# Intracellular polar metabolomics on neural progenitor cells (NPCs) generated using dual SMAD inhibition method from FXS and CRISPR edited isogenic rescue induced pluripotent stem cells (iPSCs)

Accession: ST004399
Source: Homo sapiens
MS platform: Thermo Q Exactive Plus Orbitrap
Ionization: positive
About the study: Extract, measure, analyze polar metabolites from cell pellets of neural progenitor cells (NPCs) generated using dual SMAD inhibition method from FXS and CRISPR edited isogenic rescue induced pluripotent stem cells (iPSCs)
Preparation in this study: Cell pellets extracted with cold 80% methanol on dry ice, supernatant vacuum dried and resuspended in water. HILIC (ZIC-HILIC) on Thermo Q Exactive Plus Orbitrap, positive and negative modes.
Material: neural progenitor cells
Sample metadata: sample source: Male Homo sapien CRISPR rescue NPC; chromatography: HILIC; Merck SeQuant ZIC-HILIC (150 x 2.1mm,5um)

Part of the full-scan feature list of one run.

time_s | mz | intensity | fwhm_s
218 | 115.050 | 6.3e4 | 35
218 | 197.128 | 6.0e4 | 13
218 | 160.062 | 4.8e4 | 7
220 | 283.175 | 8.1e5 | 112
220 | 300.201 | 7.9e5 | 103
220 | 409.183 | 7.5e5 | 102
220 | 497.235 | 4.0e5 | 102
220 | 328.196 | 3.0e5 | 113
220 | 423.162 | 1.4e5 | 112
220 | 319.115 | 1.2e5 | 105
220 | 467.188 | 9.9e4 | 112
220 | 209.092 | 9.8e4 | 45
220 | 393.209 | 9.6e4 | 86
220 | 100.022 | 7.8e4 | 11
220 | 182.165 | 6.8e4 | 29
220 | 761.392 | 6.4e4 | 22
220 | 208.108 | 4.3e4 | 14
221 | 284.196 | 6.4e4 | 19
221 | 261.121 | 5.6e4 | 26
221 | 210.112 | 5.4e4 | 17
221 | 142.159 | 5.4e4 | 14
223 | 157.170 | 5.7e5 | 33
223 | 172.152 | 2.4e5 | 189
223 | 207.017 | 9.6e4 | 166
223 | 106.065 | 7.1e4 | 10
223 | 180.113 | 6.1e4 | 13
223 | 343.306 | 5.3e4 | 30
224 | 146.027 | 4.7e5 | 13
224 | 177.095 | 8.6e4 | 65
224 | 428.275 | 7.0e4 | 13
224 | 106.053 | 5.8e4 | 7
226 | 321.131 | 7.7e5 | 109
226 | 91.055 | 4.5e5 | 17
226 | 124.076 | 3.1e5 | 17
226 | 327.201 | 2.9e5 | 125
226 | 284.170 | 2.1e5 | 92
226 | 80.050 | 1.9e5 | 180
226 | 349.125 | 1.9e5 | 108
226 | 171.078 | 1.2e5 | 13
226 | 363.141 | 1.1e5 | 92
226 | 335.130 | 1.1e5 | 39
226 | 227.085 | 9.8e4 | 19
226 | 155.154 | 7.4e4 | 23
226 | 313.175 | 7.1e4 | 47
226 | 550.628 | 7.0e4 | 58
226 | 118.091 | 6.9e4 | 16
226 | 289.125 | 6.8e4 | 26
226 | 122.060 | 6.7e4 | 27
226 | 257.149 | 6.6e4 | 62
227 | 167.081 | 2.3e5 | 93
227 | 229.154 | 1.2e5 | 39
227 | 263.081 | 9.7e4 | 100
227 | 368.424 | 8.9e4 | 120
227 | 200.237 | 7.2e4 | 37
227 | 219.123 | 7.1e4 | 22
227 | 158.173 | 6.0e4 | 16
227 | 119.085 | 6.0e4 | 16
228 | 694.923 | 7.1e4 | 16
230 | 182.085 | 1.2e5 | 67
230 | 267.144 | 9.3e4 | 110
230 | 186.076 | 8.1e4 | 57
230 | 160.043 | 7.7e4 | 43
230 | 196.126 | 5.3e4 | 13
231 | 322.134 | 1.2e5 | 59
231 | 252.144 | 6.6e4 | 13
233 | 226.118 | 1.3e5 | 33
233 | 219.080 | 1.2e5 | 27
233 | 163.086 | 9.1e4 | 102
233 | 173.081 | 7.8e4 | 17
233 | 227.102 | 6.4e4 | 26
233 | 167.118 | 6.3e4 | 29
233 | 384.222 | 6.0e4 | 36
234 | 342.336 | 1.2e5 | 89
234 | 132.121 | 7.9e4 | 97
234 | 182.092 | 6.9e4 | 17
234 | 119.085 | 6.8e4 | 24
236 | 261.130 | 2.6e5 | 122
236 | 209.102 | 2.1e5 | 35
236 | 240.152 | 1.7e5 | 50
236 | 305.099 | 1.3e5 | 90
236 | 151.058 | 1.2e5 | 16
236 | 301.205 | 1.2e5 | 103
236 | 490.285 | 8.6e4 | 49
236 | 119.060 | 7.0e4 | 40
236 | 340.196 | 6.2e4 | 33
236 | 231.084 | 5.4e4 | 23
237 | 131.086 | 2.2e5 | 188
237 | 233.151 | 7.8e4 | 27
237 | 278.108 | 7.4e4 | 65
237 | 150.103 | 6.3e4 | 27
237 | 323.129 | 5.2e4 | 17
238 | 269.160 | 1.2e5 | 29
238 | 89.071 | 8.1e4 | 79
240 | 85.029 | 1.5e5 | 23
240 | 704.578 | 5.8e4 | 9
241 | 150.112 | 6.5e5 | 22
241 | 232.166 | 1.2e5 | 20
241 | 118.090 | 9.4e4 | 16
241 | 189.113 | 8.4e4 | 20
241 | 122.086 | 6.5e4 | 10
243 | 205.064 | 9.3e4 | 24
243 | 182.048 | 8.2e4 | 16
243 | 522.524 | 7.3e4 | 22
243 | 145.985 | 6.8e4 | 23
243 | 180.088 | 6.7e4 | 20
243 | 122.077 | 6.0e4 | 16
243 | 281.116 | 5.5e4 | 26
243 | 212.084 | 5.2e4 | 16
244 | 91.055 | 3.3e5 | 12
244 | 233.078 | 2.0e5 | 107
244 | 177.112 | 9.6e4 | 66
244 | 130.050 | 6.0e4 | 17
244 | 511.215 | 6.0e4 | 9
244 | 96.064 | 4.7e4 | 9
246 | 128.954 | 1.2e5 | 73
246 | 210.112 | 5.8e4 | 14
246 | 275.110 | 5.8e4 | 12
246 | 160.075 | 5.5e4 | 9
247 | 128.071 | 2.3e5 | 192
247 | 172.042 | 9.7e4 | 32
247 | 306.306 | 4.8e4 | 13
249 | 217.104 | 1.4e5 | 36
249 | 131.082 | 7.2e4 | 47
249 | 158.117 | 6.3e4 | 19
249 | 279.102 | 4.8e4 | 10
251 | 74.061 | 3.2e5 | 126
251 | 256.175 | 1.6e5 | 41
253 | 137.071 | 1.6e5 | 125
253 | 118.082 | 1.0e5 | 49
253 | 203.103 | 9.1e4 | 26
253 | 219.134 | 8.1e4 | 30
253 | 319.136 | 7.2e4 | 39
253 | 284.196 | 7.2e4 | 19
253 | 148.116 | 5.7e4 | 14
253 | 234.185 | 5.2e4 | 13
253 | 333.168 | 5.1e4 | 11
254 | 191.048 | 1.3e5 | 20
254 | 119.085 | 7.4e4 | 17
254 | 120.091 | 6.5e4 | 23
256 | 159.149 | 7.5e5 | 14
256 | 250.987 | 7.4e4 | 23
256 | 259.190 | 5.0e4 | 16
257 | 118.083 | 8.6e4 | 20
257 | 180.102 | 8.0e4 | 29
257 | 142.159 | 7.0e4 | 22
257 | 147.055 | 6.3e4 | 11
257 | 136.076 | 6.2e4 | 14
257 | 193.155 | 6.0e4 | 33
259 | 222.116 | 4.2e5 | 20
259 | 112.051 | 3.2e5 | 19
259 | 190.097 | 7.9e4 | 34
259 | 261.121 | 4.5e4 | 11
260 | 149.082 | 7.8e4 | 27
260 | 225.086 | 7.6e4 | 17
260 | 717.366 | 6.1e4 | 17
261 | 230.102 | 8.7e4 | 34
261 | 182.081 | 8.6e4 | 49
261 | 127.039 | 8.0e4 | 129
261 | 244.097 | 6.9e4 | 17
261 | 142.106 | 6.1e4 | 68
263 | 606.369 | 7.4e5 | 9
263 | 694.421 | 7.3e5 | 6
263 | 247.166 | 5.9e5 | 107
263 | 146.165 | 5.2e5 | 10
263 | 284.207 | 3.1e5 | 6
263 | 169.097 | 2.5e5 | 152
263 | 97.992 | 2.5e5 | 13
263 | 230.140 | 2.2e5 | 112
263 | 98.023 | 2.2e5 | 11
263 | 279.093 | 1.9e5 | 11
263 | 278.247 | 1.8e5 | 29
263 | 155.154 | 1.7e5 | 11
263 | 383.217 | 1.7e5 | 14
263 | 416.373 | 1.3e5 | 14
263 | 400.243 | 1.1e5 | 20
263 | 176.038 | 1.0e5 | 24
263 | 223.118 | 1.0e5 | 89
263 | 223.107 | 9.4e4 | 136
263 | 197.092 | 9.0e4 | 105
263 | 251.069 | 9.0e4 | 10
263 | 94.045 | 8.4e4 | 37
263 | 114.128 | 8.1e4 | 40
263 | 126.077 | 7.8e4 | 31
263 | 192.113 | 6.9e4 | 22
263 | 255.243 | 6.3e4 | 33
264 | 324.091 | 3.0e5 | 21
264 | 220.085 | 2.6e5 | 7
264 | 181.097 | 2.1e5 | 139
264 | 291.084 | 1.7e5 | 96
264 | 220.142 | 1.4e5 | 9
264 | 156.102 | 1.3e5 | 24
264 | 159.076 | 1.2e5 | 155
264 | 254.159 | 1.1e5 | 92
264 | 369.149 | 1.1e5 | 26
264 | 129.139 | 8.5e4 | 24
264 | 548.540 | 8.2e4 | 31
264 | 260.160 | 7.2e4 | 11
264 | 128.082 | 7.2e4 | 40
264 | 156.065 | 7.0e4 | 17
264 | 207.113 | 7.0e4 | 14
